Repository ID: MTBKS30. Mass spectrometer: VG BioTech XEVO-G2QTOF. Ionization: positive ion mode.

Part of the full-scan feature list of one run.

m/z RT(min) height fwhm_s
735.148 2.86 6.3e2 4
950.346 2.86 3.8e2 2
601.085 2.87 3.2e2 1
488.131 2.87 3.1e2 2
724.198 2.87 3.1e2 3
1090.755 2.87 4.8e2 3
1089.243 2.87 3.9e2 2
1419.380 2.87 8.2e2 1
469.114 2.87 5.0e2 2
803.131 2.87 4.2e2 1
737.163 2.87 4.2e2 1
747.162 2.87 7.4e2 1
1415.347 2.87 5.2e2 1
313.072 2.87 3.7e2 2
660.175 2.87 4.6e2 1
403.076 2.87 3.3e2 2
712.202 2.87 5.8e2 1
128.951 2.87 3.4e2 1
382.061 2.88 6.0e2 3
1416.392 2.88 4.2e2 2
950.326 2.88 5.8e2 2
341.064 2.88 5.5e2 1
518.137 2.88 5.5e2 2
737.660 2.88 3.2e2 3
689.173 2.88 3.8e2 3
273.060 2.88 3.5e2 2
1443.844 2.88 3.3e2 1
177.054 2.88 7.8e2 4
1415.392 2.88 7.4e2 1
296.063 2.88 4.4e2 3
735.166 2.88 4.3e2 1
337.098 2.88 4.2e2 1
1088.735 2.88 3.1e2 1
131.049 2.89 5.8e2 1
469.108 2.89 4.1e2 1
448.121 2.89 3.8e2 3
339.052 2.89 3.2e2 1
402.574 2.89 7.1e2 1
762.119 2.89 3.2e2 2
535.147 2.89 3.1e2 1
734.642 2.89 4.5e2 1
693.185 2.89 8.1e2 1
531.114 2.89 4.3e2 2
1090.239 2.89 3.8e2 1
747.152 2.90 8.4e2 2
1416.368 2.90 5.9e2 0
594.256 2.90 5.5e2 2
488.126 2.90 4.0e2 1
748.168 2.90 3.4e2 1
726.217 2.90 7.3e2 1
660.170 2.90 4.6e2 1
130.065 2.90 3.6e2 1
727.236 2.90 3.4e2 1
712.202 2.90 3.3e2 1
706.161 2.90 6.8e2 2
341.065 2.90 4.7e2 1
595.258 2.90 4.0e2 1
950.323 2.90 3.5e2 1
694.207 2.90 3.8e2 1
518.146 2.90 3.4e2 1
735.644 2.91 4.7e2 1
513.105 2.91 4.6e2 1
1415.388 2.91 5.5e2 1
726.235 2.91 5.2e2 3
706.179 2.91 5.1e2 1
628.161 2.91 4.1e2 0
339.048 2.91 3.6e2 2
724.201 2.91 4.5e2 2
594.264 2.92 5.0e2 1
182.985 2.92 4.1e2 4
694.213 2.92 3.5e2 1
721.164 2.92 3.1e2 1
499.118 2.92 3.2e2 2
706.170 2.93 4.3e2 1
629.177 2.93 4.1e2 1
693.206 2.93 7.3e2 1
141.960 2.93 3.8e2 2
711.222 2.94 3.8e2 1
723.186 2.94 3.4e2 3
154.988 2.94 3.4e2 2
224.127 2.94 3.2e2 1
773.231 2.94 6.2e2 1
706.176 2.94 3.9e2 1
165.092 2.94 3.4e2 1
531.110 2.94 3.3e2 2
128.952 2.95 4.0e2 1
516.127 2.95 4.7e2 1
305.065 2.95 3.4e2 2
706.164 2.95 3.1e2 1
466.105 2.95 5.0e2 1
291.088 2.95 4.1e2 0
356.103 2.96 4.6e2 3
711.190 2.96 3.6e2 1
169.977 2.96 3.7e2 5
157.050 2.96 3.5e2 3
327.106 2.96 5.6e2 2
710.217 2.97 8.4e2 1
135.044 2.97 4.7e2 2
319.086 2.97 3.5e2 1
387.153 2.97 7.5e2 2
447.111 2.97 4.5e2 1
179.033 2.97 6.2e2 3
708.180 2.97 4.7e2 1
393.058 2.97 4.6e2 3
154.990 2.97 3.1e2 3
291.084 2.97 3.4e2 1
295.062 2.98 5.1e2 1
182.984 2.98 4.0e2 3
319.082 2.98 3.5e2 1
577.155 2.98 4.8e2 1
396.130 2.98 3.6e2 1
209.045 2.98 3.6e2 3
139.038 2.98 3.6e2 1
354.097 2.98 4.5e2 1
517.126 2.99 4.5e2 1
295.058 2.99 3.8e2 2
186.957 2.99 4.1e2 2
691.166 2.99 3.4e2 1
614.179 2.99 3.6e2 2
594.260 3.00 5.1e2 3
341.144 3.00 3.2e2 3
594.254 3.00 4.3e2 1
577.157 3.00 3.6e2 2
711.202 3.00 3.2e2 1
747.150 3.00 3.1e2 2
182.985 3.00 4.2e2 4
110.020 3.01 5.2e2 3
128.951 3.01 5.0e2 5
447.118 3.01 4.0e2 1
517.132 3.01 6.5e2 2
365.135 3.01 5.8e2 1
130.966 3.01 5.0e2 3
111.019 3.01 3.3e2 5
613.169 3.02 5.7e2 1
130.158 3.02 5.6e2 3
365.137 3.02 8.2e2 2
295.062 3.02 3.4e2 1
517.142 3.02 5.5e2 1
191.083 3.03 3.2e2 1
594.249 3.03 3.1e2 1
517.132 3.03 6.7e2 1
149.073 3.03 6.0e2 2
711.206 3.03 3.7e2 1
347.127 3.03 7.0e2 2
595.156 3.03 5.1e2 0
709.217 3.03 6.5e2 1
710.218 3.03 5.2e2 1
692.187 3.03 3.8e2 1
710.198 3.04 6.2e2 1
693.201 3.04 4.1e2 1
365.141 3.04 4.8e2 1
762.095 3.04 3.4e2 1
454.014 3.05 4.6e2 1
763.126 3.05 7.1e2 1
354.093 3.05 5.6e2 2
601.087 3.05 5.3e2 2
270.005 3.05 5.1e2 1
374.078 3.05 3.2e2 1
543.133 3.05 6.5e2 1
191.075 3.05 3.7e2 1
191.069 3.05 7.0e2 1
728.678 3.05 6.1e2 2
401.159 3.05 5.5e2 1
338.092 3.05 3.1e2 1
1116.200 3.06 8.9e2 1
558.110 3.06 7.5e2 1
762.112 3.06 7.2e2 1
913.712 3.06 5.3e2 1
561.121 3.06 4.9e2 1
1117.228 3.06 7.7e2 1
131.051 3.06 4.8e2 1
551.634 3.06 4.5e2 1
377.091 3.06 3.4e2 1
763.106 3.06 7.6e2 1
394.053 3.06 4.8e2 1
131.048 3.06 3.9e2 2
395.058 3.06 7.6e2 2
1117.189 3.06 5.4e2 1
914.209 3.06 4.3e2 1
731.183 3.06 4.0e2 2
551.123 3.06 7.6e2 2
323.056 3.06 4.2e2 1
735.147 3.06 3.6e2 3
353.197 3.07 4.2e2 1
561.113 3.07 7.6e2 6
913.213 3.07 5.6e2 1
173.130 3.07 3.6e2 1
708.184 3.07 8.2e2 1
1118.221 3.07 5.4e2 2
235.070 3.07 3.3e2 1
401.165 3.07 6.3e2 5
1116.186 3.07 5.9e2 1
353.188 3.07 3.7e2 1
913.701 3.07 7.1e2 4
191.142 3.07 5.0e2 2
543.636 3.07 4.4e2 1
914.217 3.07 3.2e2 1
395.049 3.08 3.1e2 2
735.654 3.08 3.5e2 2
191.072 3.08 3.3e2 1
499.126 3.08 8.3e2 2
323.052 3.08 4.6e2 2
517.132 3.08 6.5e2 2
135.044 3.08 6.2e2 4
764.122 3.08 4.5e2 3
1118.189 3.08 3.3e2 1
913.205 3.09 8.9e2 2
354.088 3.09 5.8e2 1
737.164 3.09 7.7e2 2
1118.211 3.09 5.3e2 2
516.128 3.09 3.2e2 2
182.054 3.09 3.8e2 2
1116.213 3.09 8.3e2 1
735.159 3.09 4.8e2 1
338.092 3.09 4.3e2 3
693.212 3.09 3.2e2 1
708.197 3.09 6.1e2 1
358.110 3.09 5.2e2 4
912.204 3.09 3.2e2 1
395.062 3.10 5.2e2 6
728.669 3.10 5.1e2 3
551.624 3.10 5.0e2 2
731.192 3.10 4.5e2 1
173.133 3.10 3.8e2 1
1115.195 3.10 3.3e2 3
212.163 3.10 7.4e2 1
543.134 3.10 5.7e2 3
1116.196 3.11 8.5e2 4
354.093 3.11 8.2e2 6
166.047 3.11 3.7e2 3
355.066 3.11 3.3e2 2
1118.191 3.11 3.7e2 1
747.153 3.11 3.1e2 2
543.641 3.11 3.7e2 2
499.126 3.11 3.7e2 1
1063.297 3.11 3.1e2 2
179.034 3.11 6.8e2 6
377.086 3.11 4.5e2 3
558.609 3.12 7.9e2 2
338.098 3.12 4.0e2 0
153.091 3.12 3.3e2 3
219.146 3.12 3.2e2 1
551.630 3.12 4.2e2 2
153.095 3.12 3.2e2 1
737.159 3.12 5.4e2 2
762.108 3.12 5.0e2 3
515.119 3.12 4.5e2 2
371.110 3.12 4.1e2 4
728.684 3.12 3.2e2 3
378.215 3.12 4.4e2 3
182.985 3.12 3.3e2 3
1116.227 3.13 6.4e2 2
171.103 3.13 7.1e2 3
365.059 3.13 6.5e2 2
710.218 3.15 3.7e2 2
372.168 3.15 3.2e2 2
612.168 3.15 3.6e2 1
344.132 3.16 8.4e2 4
148.048 3.16 4.4e2 2
597.180 3.16 4.0e2 2
133.065 3.16 3.3e2 1
454.024 3.16 3.1e2 3
693.200 3.16 4.8e2 2
601.078 3.16 4.3e2 1
517.136 3.16 5.3e2 3
762.112 3.16 4.1e2 0
454.017 3.17 3.4e2 3
611.162 3.17 8.0e2 3
535.143 3.17 6.1e2 1
394.055 3.17 3.2e2 1
357.103 3.17 4.8e2 1
337.095 3.17 4.2e2 3
301.071 3.17 3.7e2 2
217.157 3.18 3.3e2 1
454.027 3.18 3.2e2 0
535.150 3.19 6.9e2 1
693.210 3.19 4.7e2 2
394.067 3.19 3.8e2 1
707.186 3.19 5.2e2 1
343.083 3.19 4.9e2 2
343.080 3.19 5.0e2 3
182.985 3.19 3.7e2 2
484.197 3.19 3.3e2 1
325.070 3.19 6.7e2 3
181.052 3.19 3.4e2 1
365.070 3.19 3.1e2 1
535.144 3.20 5.2e2 1
693.188 3.20 3.6e2 2
169.978 3.20 3.2e2 4
128.952 3.20 3.1e2 2
578.259 3.20 8.5e2 5
641.169 3.20 4.8e2 1
693.197 3.20 3.8e2 1
181.050 3.20 3.1e2 2
127.074 3.21 3.7e2 1
186.957 3.21 3.3e2 1
594.256 3.21 4.3e2 2
128.950 3.21 3.5e2 1
709.206 3.21 8.7e2 1
693.209 3.21 3.4e2 1
484.210 3.22 3.2e2 1
393.055 3.23 8.7e2 2
225.147 3.24 6.5e2 2
127.075 3.24 3.8e2 3
225.150 3.24 5.4e2 1
354.096 3.24 4.2e2 1
200.127 3.26 4.1e2 2
353.082 3.26 4.1e2 0
169.977 3.26 3.8e2 6
295.105 3.27 3.6e2 1
128.949 3.27 3.4e2 1
710.202 3.27 3.8e2 1
517.133 3.27 6.5e2 1
110.019 3.28 5.6e2 3
441.118 3.28 8.6e2 1
325.141 3.28 3.3e2 1
186.957 3.29 4.0e2 1
479.149 3.29 4.2e2 1
353.084 3.29 4.2e2 2
182.083 3.29 3.7e2 1
405.172 3.29 3.2e2 1
709.204 3.30 5.7e2 1
147.043 3.30 6.7e2 1
130.966 3.30 5.2e2 9
423.185 3.30 4.9e2 1
165.055 3.31 5.3e2 3
111.020 3.31 4.4e2 2
478.651 3.31 8.1e2 1
165.053 3.32 3.9e2 1
147.045 3.32 7.6e2 2
110.020 3.32 4.8e2 4
225.074 3.33 7.8e2 1
186.956 3.33 3.8e2 3
291.173 3.34 4.3e2 1
425.085 3.34 3.1e2 2
182.987 3.34 4.1e2 1
395.070 3.34 5.9e2 1
517.122 3.34 3.6e2 1
196.068 3.35 3.9e2 1
194.059 3.35 3.2e2 1
171.995 3.35 3.2e2 1
291.182 3.35 3.1e2 1
707.182 3.35 6.8e2 1
534.186 3.35 3.1e2 1
395.079 3.35 5.2e2 1
175.146 3.35 3.2e2 1
356.110 3.35 3.9e2 1
534.200 3.35 3.3e2 2
208.068 3.36 3.5e2 2
169.980 3.36 3.5e2 0
182.983 3.36 3.8e2 1
291.173 3.37 3.5e2 1
175.149 3.37 5.4e2 2
377.085 3.37 3.9e2 2
191.143 3.37 5.4e2 2
707.167 3.38 3.6e2 2
709.183 3.38 4.6e2 1
217.543 3.38 3.3e2 2
408.014 3.38 5.5e2 3
1117.199 3.38 4.6e2 1
560.104 3.38 4.1e2 1
147.066 3.38 4.7e2 3
709.209 3.39 7.3e2 2
470.149 3.39 5.2e2 1
736.661 3.39 3.9e2 1
135.047 3.39 3.6e2 1
1116.203 3.39 8.2e2 2
763.118 3.39 7.7e2 4
175.062 3.39 6.3e2 1
601.085 3.39 4.7e2 2
408.006 3.39 3.3e2 1
707.185 3.39 6.8e2 2
515.122 3.39 5.3e2 1
551.626 3.39 3.9e2 3
372.127 3.39 8.8e2 3
736.158 3.39 5.5e2 1
392.047 3.39 5.4e2 1
543.135 3.39 4.1e2 3
399.146 3.39 4.0e2 2
145.028 3.39 9.1e2 3
1115.206 3.39 4.9e2 1
375.069 3.39 4.4e2 1
558.104 3.39 4.4e2 1
270.007 3.39 3.5e2 3
111.044 3.40 4.5e2 3
374.075 3.40 4.2e2 2
175.060 3.40 8.1e2 3
551.125 3.40 7.1e2 3
761.114 3.40 5.1e2 2
129.053 3.40 5.0e2 2
763.096 3.40 4.3e2 1
728.187 3.40 3.7e2 1
560.616 3.40 3.4e2 2
1117.214 3.40 5.6e2 3
450.043 3.40 4.7e2 2
401.168 3.40 3.4e2 2
129.056 3.40 5.5e2 1
377.081 3.40 5.2e2 1
337.094 3.40 4.3e2 2
392.055 3.40 4.5e2 1
